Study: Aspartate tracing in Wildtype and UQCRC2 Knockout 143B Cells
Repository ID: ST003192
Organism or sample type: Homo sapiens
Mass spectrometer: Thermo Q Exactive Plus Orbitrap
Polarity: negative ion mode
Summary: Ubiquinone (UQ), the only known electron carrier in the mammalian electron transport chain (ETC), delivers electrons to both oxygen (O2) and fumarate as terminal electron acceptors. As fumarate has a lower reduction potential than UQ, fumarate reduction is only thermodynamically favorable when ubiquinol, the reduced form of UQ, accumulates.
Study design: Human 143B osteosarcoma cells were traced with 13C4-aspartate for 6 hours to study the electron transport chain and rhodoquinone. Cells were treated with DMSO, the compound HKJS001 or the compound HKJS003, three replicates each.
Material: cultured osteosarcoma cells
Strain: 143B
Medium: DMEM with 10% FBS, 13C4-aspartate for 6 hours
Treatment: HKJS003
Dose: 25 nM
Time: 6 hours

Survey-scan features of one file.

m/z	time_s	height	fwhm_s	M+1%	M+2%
122.035	899	1.4e5	9	-	-
131.035	899	1.3e5	6	-	-
91.029	899	1.2e5	9	-	-
134.035	899	1.2e5	6	-	-
121.051	899	1.2e5	7	-	-
163.061	899	1.2e5	6	-	-
136.050	899	1.0e5	9	-	-
175.061	899	8.3e4	6	-	-
157.115	899	6.1e4	6	-	-
162.066	899	5.1e4	7	-	-
202.072	899	4.5e4	7	-	-
149.046	899	4.3e4	6	-	-
189.077	899	4.3e4	7	-	-
160.050	899	4.1e4	6	-	-
144.055	899	3.8e4	6	-	-
150.030	899	3.8e4	6	-	-
93.008	899	3.7e4	7	-	-
135.055	899	3.5e4	10	-	-
119.024	899	3.5e4	7	-	-
133.039	899	3.4e4	6	-	-
88.002	899	3.3e4	18	-	-
153.054	899	2.9e4	36	-	-
195.138	899	2.8e4	45	-	-
140.034	899	2.8e4	7	-	-
201.149	899	2.8e4	20	-	-
164.045	899	2.7e4	6	-	-
165.054	899	2.6e4	15	-	-
186.157	899	2.5e4	19	-	-
133.051	900	8.8e4	7	-	-
147.066	900	5.2e4	7	-	-
187.061	900	5.1e4	6	-	-
177.077	900	4.1e4	6	-	-
113.034	900	3.4e4	47	-	-
162.959	900	2.8e4	16	-	-
135.893	901	1.7e5	29	-	-
146.045	901	1.2e5	6	-	-
145.061	901	9.0e4	6	-	-
122.043	901	2.8e4	13	-	-
72.008	901	2.7e4	22	-	-
178.883	903	3.0e4	16	-	-
156.894	903	2.5e4	13	-	-
214.188	904	2.6e4	9	-	-
116.932	906	3.2e4	9	-	-
198.112	906	2.6e4	12	-	-
99.924	907	1.8e5	42	-	-
175.061	907	4.6e4	6	-	-
107.043	907	3.8e4	6	-	-
146.035	907	2.5e4	6	-	-
201.077	907	2.5e4	6	-	-
165.054	907	2.4e4	9	-	-
149.046	909	2.5e4	6	-	-
116.931	910	3.5e4	6	-	-
156.894	912	2.6e4	6	-	-
197.081	912	2.3e4	10	-	-
148.050	913	1.9e5	10	-	-
92.024	913	1.3e5	9	-	-
131.034	913	1.2e5	6	-	-
107.024	913	8.7e4	6	-	-
150.066	913	7.5e4	13	-	-
125.034	913	7.0e4	10	-	-
189.077	913	6.8e4	12	-	-
186.077	913	5.6e4	10	-	-
110.035	913	5.2e4	20	-	-
144.055	913	4.4e4	10	-	-
166.061	913	3.9e4	9	-	-
84.008	913	3.2e4	55	-	-
149.059	913	3.0e4	31	-	-
183.066	913	2.9e4	12	-	-
134.895	913	2.5e4	9	-	-
228.088	913	2.4e4	9	-	-
112.998	913	2.4e4	7	-	-
108.020	915	3.5e4	6	-	-
216.928	915	2.4e4	10	-	-
105.934	916	3.2e4	32	-	-
99.924	917	1.6e5	10	-	-
157.128	917	6.1e4	15	-	-
160.891	917	3.3e4	12	-	-
122.043	917	3.0e4	35	-	-
105.018	917	2.6e4	44	-	-
99.080	917	2.5e4	32	-	-
198.077	917	2.3e4	6	-	-
141.091	919	2.0e5	28	-	-
116.932	919	3.2e4	12	-	-
76.990	919	3.0e4	51	-	-
140.034	919	2.3e4	20	-	-
77.968	920	3.1e4	35	-	-
150.055	920	2.4e4	12	-	-
134.895	922	2.3e4	10	-	-
91.930	923	3.3e4	41	-	-
105.054	923	2.4e4	18	-	-
201.149	923	2.4e4	10	-	-
108.020	925	3.6e4	7	-	-
198.112	925	2.5e4	6	-	-
119.034	925	2.5e4	20	-	-
141.018	925	2.3e4	10	-	-
186.157	926	2.7e4	19	-	-
157.129	928	6.2e4	6	-	-
145.050	929	1.1e5	20	-	-
131.034	929	6.9e4	25	-	-
122.966	929	3.2e4	25	-	-
151.075	931	3.1e4	54	-	-
191.107	931	2.7e4	22	-	-
216.928	931	2.5e4	6	-	-
116.931	932	3.3e4	7	-	-
196.928	932	2.6e4	12	-	-
194.914	932	2.4e4	7	-	-
179.055	932	2.4e4	13	-	-
157.115	934	5.8e4	16	-	-
116.923	934	4.1e4	9	-	-
105.934	934	3.0e4	18	-	-
172.976	934	2.9e4	12	-	-
198.953	934	2.5e4	6	-	-
141.018	935	3.4e4	6	-	-
255.246	935	3.3e4	10	-	-
186.084	935	3.2e4	42	-	-
172.097	935	2.3e4	6	-	-
145.050	936	1.3e5	9	-	-
108.020	936	5.2e4	12	-	-
147.066	936	3.5e4	10	-	-
88.002	936	2.9e4	10	-	-
136.995	938	2.8e4	22	-	-
118.925	939	1.7e5	137	-	-
164.115	939	3.2e4	92	-	-
211.169	939	3.1e4	15	-	-
150.055	939	2.6e4	10	-	-
160.891	941	3.0e4	22	-	-
159.892	941	3.0e4	25	-	-
97.039	941	2.3e4	9	-	-
141.091	942	2.0e5	44	-	-
166.061	942	2.8e4	9	-	-
105.054	942	2.3e4	15	-	-
151.050	942	2.3e4	12	-	-
156.920	944	3.0e4	31	-	-
178.883	944	2.6e4	19	-	-
118.925	945	1.8e5	6	-	-
168.910	945	3.9e4	48	-	-
120.044	945	2.5e4	15	-	-
139.006	945	2.4e4	25	-	-
255.245	945	3.0e4	16	-	-
162.959	947	2.5e4	15	-	-
183.066	947	2.4e4	15	-	-
99.924	948	2.1e5	15	-	-
131.034	948	1.0e5	9	-	-
162.066	948	7.0e4	6	-	-
133.039	948	5.8e4	7	-	-
119.024	948	4.6e4	12	-	-
160.050	948	4.3e4	6	-	-
201.077	948	3.9e4	26	-	-
146.071	948	3.0e4	10	-	-
172.061	948	2.8e4	10	-	-
122.060	948	2.3e4	7	-	-
157.128	950	5.7e4	10	-	-
116.932	950	4.2e4	16	-	-
144.055	950	3.2e4	10	-	-
177.077	950	3.1e4	10	-	-
127.050	950	2.8e4	26	-	-
194.914	950	2.5e4	13	-	-
118.925	951	1.8e5	10	-	-
270.888	951	3.1e4	7	-	-
156.138	951	2.4e4	18	-	-
152.982	952	2.6e4	9	-	-
134.895	952	2.3e4	9	-	-
164.107	954	2.5e4	26	-	-
201.149	954	2.5e4	9	-	-
99.924	955	1.9e5	15	-	-
166.061	955	3.1e4	15	-	-
139.006	955	2.7e4	7	-	-
84.008	955	2.6e4	15	-	-
157.129	957	5.7e4	6	-	-
76.990	957	2.8e4	6	-	-
114.935	957	2.5e4	13	-	-
216.928	957	2.4e4	22	-	-
153.054	957	2.4e4	7	-	-
133.086	958	3.3e4	64	-	-
184.097	958	3.1e4	108	-	-
145.050	960	1.8e5	18	-	-
148.050	960	1.8e5	13	-	-
147.066	960	8.2e4	12	-	-
189.077	960	6.7e4	25	-	-
108.019	960	6.5e4	15	-	-
149.046	960	5.9e4	12	-	-
160.050	960	5.9e4	10	-	-
110.035	960	5.7e4	18	-	-
93.008	960	4.6e4	10	-	-
139.050	960	4.2e4	10	-	-
131.089	960	4.1e4	19	-	-
177.077	960	4.0e4	10	-	-
138.066	960	3.9e4	7	-	-
113.034	960	3.1e4	36	-	-
135.055	960	3.0e4	19	-	-
99.080	960	2.9e4	16	-	-
115.002	960	2.8e4	12	-	-
100.924	960	2.7e4	35	-	-
105.018	960	2.6e4	13	-	-
156.894	960	2.3e4	9	-	-
187.061	963	4.4e4	36	-	-
100.003	963	2.4e4	20	-	-
157.128	964	6.0e4	9	-	-
157.116	964	5.2e4	9	-	-
116.932	966	4.3e4	18	-	-
123.080	966	3.5e4	45	-	-
179.070	966	3.1e4	12	-	-
131.034	967	9.2e4	9	-	-
136.995	967	2.5e4	15	-	-
157.129	969	5.8e4	7	-	-
76.990	969	2.9e4	10	-	-
140.034	969	2.8e4	7	-	-
144.073	969	2.8e4	16	-	-
111.080	969	2.5e4	16	-	-
152.070	969	2.3e4	13	-	-
99.924	970	1.9e5	25	-	-
105.934	970	2.3e4	7	-	-
131.035	971	6.4e4	6	-	-
116.923	971	3.9e4	12	-	-
108.020	971	3.1e4	13	-	-
90.922	971	2.7e4	18	-	-
159.893	971	2.7e4	9	-	-
195.138	974	2.5e4	12	-	-
139.006	974	2.4e4	19	-	-
131.035	976	6.6e4	6	-	-
218.851	976	3.1e4	15	-	-
105.018	976	2.8e4	10	-	-
194.914	976	2.4e4	6	-	-
214.070	977	4.3e4	15	-	-
199.850	977	2.5e4	6	-	-
105.934	977	2.4e4	7	-	-
126.091	977	2.4e4	15	-	-
149.059	979	2.9e4	53	-	-
132.055	980	2.2e5	9	-	-
138.066	980	2.7e4	10	-	-
105.054	980	2.5e4	13	-	-
127.050	980	2.5e4	13	-	-
122.035	982	1.7e5	38	-	-
153.054	982	2.9e4	6	-	-
115.002	983	3.1e4	7	-	-
122.043	983	2.7e4	31	-	-
179.070	983	2.4e4	9	-	-
255.100	983	2.3e4	15	-	-
145.051	985	1.6e5	18	-	-
107.043	985	7.1e4	18	-	-
126.055	985	3.6e4	31	-	-
135.019	985	2.9e4	6	-	-
130.040	988	1.1e5	13	-	-
157.051	988	1.1e5	12	-	-
118.040	988	1.1e5	45	-	-
133.051	988	1.0e5	25	-	-
162.066	988	9.3e4	13	-	-
187.061	988	5.9e4	12	-	-
244.083	988	2.4e4	4	-	-
